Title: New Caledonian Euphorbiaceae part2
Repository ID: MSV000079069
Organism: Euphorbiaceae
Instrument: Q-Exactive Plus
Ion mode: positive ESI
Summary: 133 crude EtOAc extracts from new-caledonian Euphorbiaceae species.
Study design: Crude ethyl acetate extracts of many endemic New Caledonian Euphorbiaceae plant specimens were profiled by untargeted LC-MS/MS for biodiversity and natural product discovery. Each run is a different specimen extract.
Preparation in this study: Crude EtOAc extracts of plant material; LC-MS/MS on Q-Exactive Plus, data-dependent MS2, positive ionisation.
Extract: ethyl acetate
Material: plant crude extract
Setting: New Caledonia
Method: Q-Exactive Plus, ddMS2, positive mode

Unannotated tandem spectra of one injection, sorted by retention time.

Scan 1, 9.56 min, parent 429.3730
<peaks>
57.0706 18.7
71.0862 13.7
81.0704 5.5
85.1017 6.8
95.0860 5.8
149.0962 11.5
163.1118 15.4
164.0833 6.6
165.0911 100.0
175.1119 6.3
177.0912 12.2
191.1067 12.7
205.1225 13.6
219.1382 5.6
</peaks>

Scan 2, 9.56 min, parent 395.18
<peaks>
57.0706 4.2
63.9139 3.5
69.0706 2.7
81.0705 4.4
95.0860 3.6
98.0969 100.0
99.1003 2.8
109.1015 2.5
145.1012 3.6
147.1168 2.9
159.1170 3.8
182.1541 15.5
311.1174 52.8
312.1205 3.7
</peaks>

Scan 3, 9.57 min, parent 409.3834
<peaks>
69.0706 17.8
81.0705 45.8
95.0860 100.0
107.0859 26.9
109.1015 67.0
121.1014 41.2
123.1171 39.9
135.1170 32.2
137.1327 48.3
147.1170 14.8
149.1327 24.3
161.1324 15.9
163.1481 17.1
203.1796 18.0
</peaks>

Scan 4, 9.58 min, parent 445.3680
<peaks>
57.0706 76.4
69.0705 86.0
71.0862 57.4
81.0704 58.1
83.0861 71.4
85.1017 32.8
95.0859 52.1
97.1016 52.2
107.0860 25.7
109.1015 35.2
137.0598 44.6
139.0754 100.0
151.0753 36.0
165.0910 33.4
</peaks>

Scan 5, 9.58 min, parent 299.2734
<peaks>
81.0704 80.0
95.0860 100.0
107.0860 49.3
109.1015 69.8
121.1015 39.5
123.1170 46.6
135.1169 40.8
147.1170 34.9
149.1325 44.5
161.1325 43.4
175.1482 43.4
189.1639 55.4
203.1795 63.0
299.2734 71.0
</peaks>

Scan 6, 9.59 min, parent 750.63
<peaks>
58.0658 1.2
87.0923 1.6
95.0860 0.7
112.0872 0.5
123.1165 0.6
465.3569 1.7
750.6312 100.0
</peaks>

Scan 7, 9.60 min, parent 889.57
<peaks>
485.2331 18.2
486.2393 22.9
503.2437 20.5
504.2478 33.6
515.2434 21.4
516.2474 32.5
531.2391 53.6
532.2424 100.0
533.2457 28.5
549.2480 18.1
550.2531 25.0
559.2339 29.0
560.2372 50.0
592.2632 30.3
</peaks>

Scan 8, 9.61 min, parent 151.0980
<peaks>
67.0298 8.2
68.0501 11.1
69.0454 9.3
82.0657 4.7
83.0609 9.9
84.0562 6.3
95.0608 3.9
97.0764 3.8
109.0765 16.1
110.0717 50.0
111.0795 78.3
124.0871 16.2
134.0714 12.2
151.0978 100.0
</peaks>

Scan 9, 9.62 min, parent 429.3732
<peaks>
57.0705 15.6
71.0861 14.9
81.0703 5.6
85.1016 6.6
95.0858 7.2
109.1016 5.7
149.0961 10.1
163.1116 14.1
164.0831 9.0
165.0909 100.0
175.1118 5.8
177.0910 11.0
191.1065 13.4
205.1222 13.9
</peaks>

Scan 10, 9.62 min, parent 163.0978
<peaks>
54.0345 77.4
72.9377 5.7
81.0452 61.4
95.0607 12.1
107.0857 5.1
113.9639 22.3
121.0636 6.2
121.0762 7.6
122.0714 92.0
123.0800 7.6
136.0869 50.5
140.0818 5.8
146.0712 5.3
163.0977 100.0
</peaks>

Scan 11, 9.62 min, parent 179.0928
<peaks>
56.0138 54.2
68.0500 7.5
95.0608 30.2
96.0560 6.2
97.0400 31.7
97.0764 9.3
109.1015 6.7
110.0716 10.8
120.0559 6.7
136.0869 18.9
137.0821 100.0
138.1025 13.7
162.1025 9.0
179.0929 21.5
</peaks>

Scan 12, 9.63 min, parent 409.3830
<peaks>
69.0704 19.4
81.0704 55.4
95.0859 100.0
107.0858 29.7
109.1014 71.3
121.1013 45.7
123.1169 39.9
135.1167 35.6
137.1324 45.4
147.1169 18.2
149.1324 23.8
161.1321 16.0
163.1480 19.5
203.1793 19.6
</peaks>

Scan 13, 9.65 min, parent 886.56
<peaks>
459.2152 7.4
475.2098 14.1
485.2335 22.1
503.2439 54.5
515.2438 33.6
521.2593 16.4
531.2389 100.0
541.2233 8.9
547.2335 22.7
548.2402 14.2
549.2494 35.5
559.2334 53.9
591.2597 38.2
609.2706 18.3
</peaks>

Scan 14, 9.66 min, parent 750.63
<peaks>
85.0765 0.6
230.0617 0.6
465.3568 1.9
750.6321 100.0
</peaks>

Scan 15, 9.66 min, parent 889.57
<peaks>
486.2384 23.9
503.2430 26.0
504.2472 37.7
515.2427 22.1
516.2471 37.0
531.2390 55.2
532.2418 100.0
533.2456 30.8
549.2476 24.6
550.2527 31.6
559.2339 28.7
560.2365 54.7
592.2626 31.3
610.2740 20.3
</peaks>

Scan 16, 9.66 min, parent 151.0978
<peaks>
67.0297 6.8
68.0501 9.9
69.0453 9.1
82.0656 4.3
83.0609 8.5
84.0561 6.5
109.0765 13.6
110.0716 47.5
110.0833 6.1
111.0794 79.0
124.0871 16.8
134.0712 10.6
135.0918 4.4
151.0976 100.0
</peaks>

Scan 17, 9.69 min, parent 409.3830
<peaks>
69.0704 21.6
81.0704 58.6
95.0859 100.0
107.0858 34.8
109.1014 75.0
121.1014 46.1
123.1170 37.3
135.1169 35.7
137.1324 55.0
147.1168 18.0
149.1324 26.9
163.1479 16.2
203.1792 20.3
217.1951 17.0
</peaks>

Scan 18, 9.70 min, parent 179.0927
<peaks>
56.0138 63.9
68.0500 7.4
95.0607 30.3
96.0560 6.0
97.0400 37.1
97.0764 7.5
110.0715 11.7
112.0872 6.0
120.0558 6.1
136.0870 21.7
137.0822 100.0
138.1024 14.1
162.1023 10.7
179.0929 21.2
</peaks>

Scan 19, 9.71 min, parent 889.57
<peaks>
503.2435 38.7
504.2477 57.0
516.2471 33.1
522.2625 28.3
531.2388 52.4
532.2422 100.0
533.2459 31.3
549.2475 48.2
550.2531 65.1
551.2583 31.0
559.2336 28.0
560.2369 54.6
592.2632 47.2
610.2731 49.6
</peaks>

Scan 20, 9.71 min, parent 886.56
<peaks>
475.2110 25.5
485.2336 21.4
503.2441 82.3
515.2443 32.3
521.2584 31.6
531.2391 100.0
547.2337 33.0
548.2404 26.3
549.2496 72.1
550.2571 14.4
559.2337 54.0
591.2600 50.1
608.2620 12.2
609.2703 58.3
</peaks>

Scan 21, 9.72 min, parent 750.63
<peaks>
78.9218 0.7
85.0763 1.1
87.0919 0.9
93.0700 0.7
95.0055 0.6
107.0856 0.8
109.1013 1.1
147.1167 0.7
295.9408 0.7
358.2145 0.8
465.3557 1.3
548.6775 0.8
750.6375 100.0
</peaks>

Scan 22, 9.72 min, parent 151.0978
<peaks>
67.0297 10.2
68.0331 4.4
68.0501 11.3
69.0453 10.3
82.0656 5.3
83.0609 7.8
84.0561 6.7
95.0608 4.4
109.0765 14.8
110.0716 50.5
111.0794 79.2
124.0871 17.7
134.0713 12.3
151.0976 100.0
</peaks>

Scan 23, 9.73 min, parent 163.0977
<peaks>
54.0345 76.4
72.9376 6.2
81.0452 61.8
95.0607 14.1
97.0763 4.9
113.9638 24.8
121.0640 6.3
121.0762 7.5
122.0714 92.5
123.0801 6.7
136.0869 50.0
140.0818 5.1
146.0711 5.8
163.0976 100.0
</peaks>

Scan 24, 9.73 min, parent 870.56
<peaks>
459.2172 18.6
460.2239 7.4
461.2324 3.6
492.2519 4.6
505.2192 2.7
519.2380 9.7
520.2443 3.1
531.2388 8.8
532.2443 5.3
533.2543 100.0
577.2439 3.0
591.2596 3.8
592.2672 33.0
593.2751 91.8
</peaks>

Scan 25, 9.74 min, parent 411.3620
<peaks>
55.0550 26.4
57.0706 21.4
63.9137 10.3
69.0705 36.5
71.0862 12.1
81.0704 52.7
83.0861 100.0
95.0860 15.1
97.0652 42.4
97.1016 11.5
107.0493 9.2
109.0651 38.1
109.1016 8.8
411.3619 63.0
</peaks>

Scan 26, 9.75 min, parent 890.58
<peaks>
503.2438 36.7
504.2476 78.5
505.2518 71.6
532.2422 92.9
533.2456 88.9
549.2474 43.3
550.2521 100.0
551.2570 95.2
560.2371 54.2
561.2402 53.8
592.2632 48.3
593.2665 59.5
610.2731 72.3
611.2766 72.4
</peaks>

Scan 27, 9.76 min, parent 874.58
<peaks>
459.2185 5.3
460.2222 13.4
461.2264 14.4
462.2343 7.8
521.2465 5.4
533.2549 31.3
534.2585 87.1
535.2617 85.4
536.2648 17.4
592.2683 5.6
593.2740 38.5
594.2786 100.0
595.2825 92.6
596.2856 25.3
</peaks>

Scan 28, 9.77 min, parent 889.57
<peaks>
476.2140 30.0
503.2439 55.8
504.2477 80.6
516.2474 32.3
522.2621 41.6
531.2392 53.3
532.2422 100.0
549.2481 65.0
550.2530 93.8
551.2581 44.5
560.2370 56.4
592.2634 62.7
609.2692 45.4
610.2737 83.3
</peaks>

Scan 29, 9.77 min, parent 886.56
<peaks>
475.2115 31.5
485.2338 19.6
503.2444 96.4
515.2446 35.0
521.2590 40.3
531.2393 100.0
547.2337 27.6
548.2405 28.8
549.2496 93.8
550.2567 19.2
559.2338 58.4
591.2600 63.8
608.2617 15.8
609.2704 87.2
</peaks>

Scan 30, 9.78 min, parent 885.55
<peaks>
475.2097 14.4
491.2037 7.7
501.2296 19.9
502.2401 7.7
503.2454 72.1
519.2415 7.7
521.2607 11.7
534.2260 10.7
547.2348 100.0
548.2408 18.1
549.2504 21.0
579.2621 21.4
607.2559 33.6
608.2629 11.3
</peaks>
